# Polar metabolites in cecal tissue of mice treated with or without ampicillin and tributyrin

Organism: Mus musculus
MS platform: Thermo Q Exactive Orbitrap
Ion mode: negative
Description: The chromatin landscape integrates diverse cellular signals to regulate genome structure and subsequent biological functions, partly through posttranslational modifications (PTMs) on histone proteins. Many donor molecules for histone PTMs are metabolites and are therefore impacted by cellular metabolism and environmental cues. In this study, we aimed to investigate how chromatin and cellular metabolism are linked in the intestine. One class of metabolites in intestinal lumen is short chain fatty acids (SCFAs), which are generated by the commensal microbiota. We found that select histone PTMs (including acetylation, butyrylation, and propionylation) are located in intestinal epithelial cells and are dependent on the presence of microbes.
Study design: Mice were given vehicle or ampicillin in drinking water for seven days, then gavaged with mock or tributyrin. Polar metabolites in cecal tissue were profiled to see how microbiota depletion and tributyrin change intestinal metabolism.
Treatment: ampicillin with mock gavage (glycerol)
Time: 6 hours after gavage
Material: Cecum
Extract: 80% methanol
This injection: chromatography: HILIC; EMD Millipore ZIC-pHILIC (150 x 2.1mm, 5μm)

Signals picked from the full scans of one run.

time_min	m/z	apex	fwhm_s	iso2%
7.20	201.077	3.3e4	34	-
7.21	524.244	4.6e4	17	-
7.23	102.056	3.1e5	219	-
7.23	136.991	2.4e5	21	-
7.23	131.037	1.1e5	13	-
7.23	130.087	7.7e4	149	-
7.23	93.010	7.5e4	14	-
7.23	177.023	4.0e4	23	-
7.23	108.040	4.0e4	29	-
7.23	119.025	3.8e4	38	-
7.23	191.057	3.3e4	19	-
7.23	135.056	3.2e4	15	-
7.24	734.443	3.5e4	25	-
7.24	528.264	3.4e4	17	-
7.26	61.008	1.4e5	17	-
7.26	213.976	1.2e5	19	-
7.26	128.942	1.1e5	21	-
7.27	529.284	5.3e4	21	-
7.30	309.101	2.3e5	11	-
7.30	206.033	1.2e5	11	-
7.30	180.034	1.1e5	21	-
7.30	259.076	7.0e4	19	-
7.30	143.035	6.4e4	102	-
7.30	192.034	4.9e4	21	-
7.30	178.072	3.3e4	13	-
7.30	201.124	3.2e4	23	-
7.30	541.172	8.3e4	15	4
7.30	533.186	5.5e4	13	-
7.33	72.993	2.1e5	42	-
7.33	266.089	2.1e5	17	-
7.33	466.102	9.7e4	17	-
7.36	295.609	6.9e4	11	-
7.36	60.931	5.3e4	13	-
7.36	135.044	4.9e4	21	-
7.37	487.198	4.5e4	19	-
7.37	636.289	3.7e4	17	-
7.39	91.030	2.5e5	8	-
7.39	164.047	4.2e4	8	-
7.39	200.094	3.8e4	15	-
7.39	216.089	3.7e4	10	-
7.39	139.051	3.4e4	27	-
7.42	348.102	9.4e4	13	-
7.42	253.050	7.8e4	17	-
7.42	350.006	5.9e4	23	-
7.42	93.009	5.2e4	8	-
7.42	202.073	4.0e4	19	-
7.42	231.135	4.0e4	17	-
7.42	160.063	3.9e4	13	-
7.42	166.081	3.2e4	163	-
7.43	458.262	1.3e5	17	5
7.43	467.167	3.7e4	17	-
7.43	592.226	3.3e4	15	-
7.46	93.046	1.4e5	21	-
7.46	202.051	5.1e4	21	-
7.46	697.213	5.2e4	17	14
7.49	227.104	1.4e5	17	-
7.49	79.957	6.3e4	9	-
7.49	194.049	5.1e4	23	-
7.49	101.061	4.0e4	44	-
7.49	141.019	3.4e4	59	-
7.49	525.271	6.0e4	15	-
7.49	581.271	3.2e4	30	-
7.52	147.068	1.2e5	30	-
7.52	172.063	5.8e4	51	-
7.52	144.067	5.5e4	38	-
7.52	115.076	5.1e4	105	-
7.52	190.073	4.2e4	6	-
7.52	185.083	4.1e4	17	-
7.52	187.062	3.7e4	15	-
7.53	505.099	1.8e5	17	6
7.53	578.247	1.7e5	15	8
7.55	288.619	1.4e5	15	-
7.55	131.036	1.2e5	36	-
7.55	117.997	1.2e5	22	-
7.55	93.009	6.4e4	9	-
7.55	162.067	5.8e4	9	-
7.55	107.038	4.5e4	26	-
7.55	162.078	4.5e4	24	-
7.55	140.046	3.9e4	32	-
7.58	59.014	1.7e5	49	-
7.58	91.040	1.6e5	21	-
7.61	148.061	8.0e4	19	-
7.61	238.075	7.8e4	26	-
7.61	116.072	7.7e4	109	-
7.64	60.977	1.5e5	17	-
7.64	112.040	4.1e4	38	-
7.65	738.208	2.8e5	13	10
7.65	468.104	4.9e4	42	-
7.65	473.109	4.1e4	15	-
7.67	206.033	3.5e4	7	-
7.68	469.101	1.9e5	42	-
7.68	698.309	3.4e4	38	-
7.71	79.957	2.3e5	19	-
7.71	61.054	4.4e4	24	-
7.71	213.089	3.8e4	19	-
7.71	304.083	3.4e4	15	-
7.71	463.192	2.0e5	20	8
7.71	662.319	5.4e4	15	15
7.71	652.229	4.2e4	15	-
7.74	115.040	2.0e5	44	-
7.74	61.009	1.5e5	15	-
7.74	294.993	8.3e4	20	-
7.74	260.094	4.0e4	19	-
7.74	60.962	3.6e4	22	-
7.74	288.089	3.5e4	7	-
7.74	157.087	3.3e4	113	-
7.74	479.166	8.7e4	20	16
7.74	470.104	3.5e4	40	-
7.77	72.994	1.7e5	21	-
7.77	93.009	6.3e4	7	-
7.77	304.062	4.5e4	11	-
7.80	121.030	1.2e5	23	-
7.80	283.061	6.8e4	17	-
7.80	135.066	3.8e4	17	-
7.80	193.050	3.8e4	17	-
7.80	573.274	6.1e4	36	-
7.83	309.101	1.7e5	15	-
7.83	181.072	6.8e4	19	-
7.86	102.056	2.8e5	115	-
7.86	138.056	6.1e4	19	-
7.87	596.277	9.1e4	32	-
7.87	615.220	4.8e4	19	10
7.89	164.058	5.9e4	15	-
7.92	215.050	4.0e4	21	-
7.92	60.962	3.6e4	25	-
7.93	464.171	2.7e5	12	4
7.93	573.775	3.8e4	32	-
7.96	299.047	3.5e4	19	-
7.99	355.045	3.5e4	15	-
7.99	137.941	3.3e4	75	-
8.02	327.023	2.9e5	21	27
8.02	61.008	1.5e5	19	-
8.02	279.039	1.4e5	19	-
8.02	306.058	1.3e5	21	-
8.02	110.025	7.6e4	27	-
8.02	159.030	4.8e4	27	-
8.02	250.072	4.6e4	15	-
8.02	133.014	3.4e4	49	-
8.05	251.078	1.7e5	17	-
8.05	200.002	1.5e5	25	-
8.05	296.617	5.8e4	21	-
8.05	281.036	5.0e4	19	-
8.05	59.025	5.0e4	15	-
8.05	311.049	4.5e4	17	-
8.05	150.031	3.8e4	55	-
8.05	187.062	3.7e4	21	-
8.05	103.015	3.6e4	10	-
8.05	211.083	3.4e4	25	-
8.06	567.277	7.8e4	17	7
8.06	535.182	4.6e4	17	6
8.09	91.030	3.1e5	19	-
8.09	121.052	2.7e5	17	-
8.09	133.052	2.0e5	8	-
8.09	136.052	2.0e5	8	-
8.09	66.010	2.0e5	8	-
8.09	131.036	1.9e5	8	-
8.09	148.052	1.7e5	21	-
8.09	122.036	1.6e5	8	-
8.09	171.068	1.6e5	17	-
8.09	163.063	1.6e5	19	-
8.09	159.068	1.5e5	17	-
8.09	105.046	1.4e5	19	-
8.09	108.020	1.4e5	17	-
8.09	93.009	1.2e5	8	-
8.09	90.010	1.1e5	17	-
8.09	69.009	1.1e5	15	-
8.09	198.078	9.1e4	6	-
8.09	134.072	8.0e4	21	-
8.09	162.067	7.9e4	19	-
8.09	121.041	7.8e4	19	-
8.09	146.072	7.4e4	17	-
8.09	177.078	7.4e4	19	-
8.09	135.068	7.0e4	8	-
8.09	94.005	6.5e4	12	-
8.09	107.038	6.3e4	12	-
8.09	161.083	6.0e4	8	-
8.09	67.030	5.6e4	17	-
8.09	152.046	5.3e4	12	-
8.09	140.046	4.9e4	14	-
8.09	123.020	4.7e4	21	-
8.09	146.036	4.7e4	8	-
8.09	119.025	4.6e4	6	-
8.09	127.051	4.6e4	29	-
8.09	88.988	4.5e4	76	-
8.09	184.062	4.4e4	6	-
8.09	160.063	4.4e4	10	-
8.09	108.040	4.3e4	6	-
8.09	112.017	4.1e4	15	-
8.09	158.047	3.9e4	6	-
8.09	216.089	3.7e4	10	-
8.09	61.024	3.4e4	15	-
8.09	203.056	3.2e4	29	-
8.09	443.075	2.5e5	21	4
8.09	487.132	2.3e5	14	-
8.09	481.194	1.4e5	21	-
8.09	454.150	1.0e5	17	9
8.09	494.122	9.7e4	15	-
8.09	442.079	6.3e4	23	-
8.09	509.114	3.8e4	14	-
8.12	200.056	5.5e4	19	-
